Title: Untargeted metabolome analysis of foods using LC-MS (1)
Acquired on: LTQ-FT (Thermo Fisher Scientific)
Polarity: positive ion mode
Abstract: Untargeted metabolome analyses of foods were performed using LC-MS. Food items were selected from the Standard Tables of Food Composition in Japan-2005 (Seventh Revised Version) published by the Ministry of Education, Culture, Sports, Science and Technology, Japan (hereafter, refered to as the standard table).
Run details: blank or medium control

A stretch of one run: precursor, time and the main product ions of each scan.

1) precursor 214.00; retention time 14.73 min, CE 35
140.84/53
158.19/39
172.83/1000
196.27/151

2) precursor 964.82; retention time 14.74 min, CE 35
382.44/1000

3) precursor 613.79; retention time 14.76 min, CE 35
186.06/1000
220.79/211
229.31/375
309.44/124
455.05/525
509.31/295
566.85/527
575.68/281

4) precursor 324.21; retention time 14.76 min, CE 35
213.10/27
241.01/28
247.35/43
268.17/274
269.07/1000

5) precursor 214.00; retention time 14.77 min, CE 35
136.97/27
158.03/122
172.95/1000
195.99/38
197.30/38

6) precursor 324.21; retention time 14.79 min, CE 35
213.28/24
268.43/228
269.23/1000

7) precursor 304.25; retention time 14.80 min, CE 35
216.05/205
257.69/65
262.87/87
286.94/1000

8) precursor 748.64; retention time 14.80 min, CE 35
444.31/1000

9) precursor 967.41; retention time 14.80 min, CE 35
496.41/202
936.04/1000

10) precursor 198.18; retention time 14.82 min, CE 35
68.96/152
71.84/166
83.08/483
86.10/774
87.78/102
94.97/632
96.85/393
99.78/178
107.15/472
111.13/1000
113.97/494
116.06/191
121.05/646
124.42/216
135.07/382
137.30/651
138.42/191
156.67/330
161.86/469
163.21/354

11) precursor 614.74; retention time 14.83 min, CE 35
395.07/972
481.46/1000
505.28/540
569.67/433

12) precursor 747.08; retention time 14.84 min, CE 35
482.74/182
650.99/299
681.80/576
734.35/1000

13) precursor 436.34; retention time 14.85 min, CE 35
278.97/34
378.31/22
391.10/1000
418.56/93

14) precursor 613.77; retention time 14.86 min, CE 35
220.86/859
415.01/635
570.91/433
577.79/582
596.35/1000
604.88/141

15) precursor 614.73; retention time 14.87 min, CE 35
338.76/613
586.24/1000

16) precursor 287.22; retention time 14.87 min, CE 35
199.07/421
269.17/1000

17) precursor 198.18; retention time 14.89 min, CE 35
60.08/67
67.12/360
68.93/397
81.06/411
82.90/1000
95.13/468
97.05/373
106.98/244
108.99/165
111.16/144
114.19/437
121.09/493
125.01/84
128.12/187
138.34/196
139.15/45
141.32/77
157.10/481
163.16/136
179.93/876

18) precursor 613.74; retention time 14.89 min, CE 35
561.72/227
601.59/1000

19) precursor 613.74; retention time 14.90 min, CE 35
399.50/496
558.97/417
573.48/300
583.78/368
589.84/1000
593.80/850
596.25/349

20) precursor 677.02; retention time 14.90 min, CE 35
565.04/1000

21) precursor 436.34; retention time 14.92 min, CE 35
342.63/40
391.05/1000
404.96/20
418.90/69

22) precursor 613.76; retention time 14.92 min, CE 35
548.98/599
582.90/760
595.95/432
613.78/1000

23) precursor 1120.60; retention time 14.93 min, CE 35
718.50/1000

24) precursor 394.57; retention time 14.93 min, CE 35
127.38/80
151.93/177
261.71/75
336.05/574
339.28/48
349.32/110
367.07/75
376.32/1000
377.20/432

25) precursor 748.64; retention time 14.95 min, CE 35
730.95/1000

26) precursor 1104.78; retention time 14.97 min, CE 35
463.99/461
633.28/1000
763.70/385
1075.67/423

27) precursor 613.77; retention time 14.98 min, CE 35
461.19/1000
568.57/475

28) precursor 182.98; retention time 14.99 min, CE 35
141.92/1000

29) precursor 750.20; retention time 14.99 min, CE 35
272.77/1000

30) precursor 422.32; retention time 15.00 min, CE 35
162.67/216
223.16/520
268.89/225
305.06/415
391.14/1000
405.15/582

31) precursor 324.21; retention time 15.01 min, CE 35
212.04/44
268.22/1000

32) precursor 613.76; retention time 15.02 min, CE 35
385.41/1000
471.44/675
497.42/371
567.22/121
573.07/298
597.39/344

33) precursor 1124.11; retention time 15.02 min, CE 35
487.92/1000
682.83/398
893.05/603
990.98/307
1044.33/613

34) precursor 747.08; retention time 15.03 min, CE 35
381.02/267
547.45/1000

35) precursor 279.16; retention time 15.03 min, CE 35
122.82/24
139.82/23
149.09/141
166.97/354
204.69/1000
231.05/52
237.92/42
261.25/122

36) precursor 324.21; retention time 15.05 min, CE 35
212.05/41
268.18/1000

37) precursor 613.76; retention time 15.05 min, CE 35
359.36/377
396.99/656
581.23/1000
595.10/378
596.66/937

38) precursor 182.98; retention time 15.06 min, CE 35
141.93/1000
164.97/24
165.59/21

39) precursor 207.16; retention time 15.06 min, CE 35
88.91/48
133.03/942
145.01/343
150.98/1000
174.76/194
189.03/108

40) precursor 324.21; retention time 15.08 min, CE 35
268.24/1000
